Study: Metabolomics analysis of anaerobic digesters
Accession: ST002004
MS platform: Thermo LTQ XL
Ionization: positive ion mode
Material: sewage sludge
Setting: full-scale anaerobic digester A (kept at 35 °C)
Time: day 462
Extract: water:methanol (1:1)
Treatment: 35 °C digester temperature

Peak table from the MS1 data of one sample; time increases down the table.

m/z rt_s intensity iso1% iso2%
88.075 664 7.2e4 - -
308.087 664 3.7e4 - -
495.085 664 2.6e4 - -
351.011 664 1.9e4 - -
158.996 664 1.7e4 - -
121.974 664 1.5e4 - -
104.977 665 5.6e4 - -
82.944 665 4.5e4 - -
165.113 665 2.8e4 - -
164.029 665 2.2e4 - -
268.103 665 1.9e4 - -
463.303 665 1.7e4 - -
194.613 665 1.5e4 - -
241.102 665 1.5e4 - -
90.976 665 1.4e4 - -
332.074 666 4.5e4 - -
82.945 666 3.7e4 - -
391.102 666 3.4e4 - -
268.097 666 3.3e4 - -
105.002 666 2.3e4 - -
268.980 666 2.3e4 - -
287.116 667 7.9e4 - -
226.988 667 5.1e4 - -
463.625 667 2.9e4 - -
594.208 667 2.8e4 - -
74.096 667 2.3e4 - -
93.809 667 1.5e4 - -
597.173 669 3.9e4 - -
484.122 671 3.0e4 - -
452.636 671 3.0e4 - -
262.981 672 9.6e4 - -
453.136 672 3.4e4 - -
62.981 672 2.7e4 - -
173.788 672 2.0e4 - -
452.148 672 1.1e4 - -
450.651 673 7.5e4 - -
331.077 673 4.4e4 - -
186.999 673 7.8e4 - -
106.971 673 2.6e4 - -
330.059 673 2.0e4 - -
495.088 673 1.9e4 - -
269.011 673 1.7e4 - -
219.017 673 1.7e4 - -
146.018 674 2.0e5 - -
105.007 675 2.3e4 - -
443.628 675 2.2e4 - -
80.948 676 1.4e5 - -
369.013 676 1.4e4 - -
121.974 676 1.3e4 - -
288.117 677 2.0e4 - -
164.106 677 1.3e4 - -
452.635 678 4.9e4 - -
308.088 678 4.8e4 - -
371.079 678 2.0e4 - -
156.042 678 1.8e4 - -
254.982 678 1.7e4 - -
367.979 678 1.0e4 - -
451.648 679 2.8e4 - -
186.976 679 1.7e4 - -
74.096 680 4.1e4 - -
391.103 680 2.8e4 - -
241.101 680 1.6e4 - -
413.085 680 3.8e4 - -
99.360 680 1.4e4 - -
576.086 681 4.8e4 - -
595.197 681 3.5e4 - -
268.993 681 3.0e4 - -
81.988 681 2.8e4 - -
375.250 681 2.4e4 - -
464.624 681 2.4e4 - -
268.102 681 2.0e4 - -
311.095 681 2.0e4 - -
565.625 682 1.6e4 - -
451.150 683 4.4e4 - -
524.623 683 2.3e4 - -
392.095 683 1.8e4 - -
309.099 684 3.2e5 - -
463.626 684 4.7e4 48 -
426.987 684 4.4e4 - -
658.091 684 2.9e4 - -
286.970 684 2.7e4 - -
161.092 684 1.6e4 - -
390.099 685 3.2e5 - -
412.081 685 3.0e5 - -
494.083 685 1.3e5 - -
308.103 685 4.9e4 - -
615.184 685 4.5e4 - -
448.978 685 4.3e4 - -
120.963 685 2.4e4 - -
320.094 685 2.1e4 - -
114.091 685 2.0e4 - -
299.043 685 1.2e4 - -
366.975 686 1.1e5 - -
344.984 686 8.4e4 - -
187.003 686 2.2e4 - -
186.988 686 2.0e4 - -
284.972 687 3.9e5 - -
594.203 687 4.3e4 - -
483.621 687 3.5e4 - -
483.624 687 3.3e4 - -
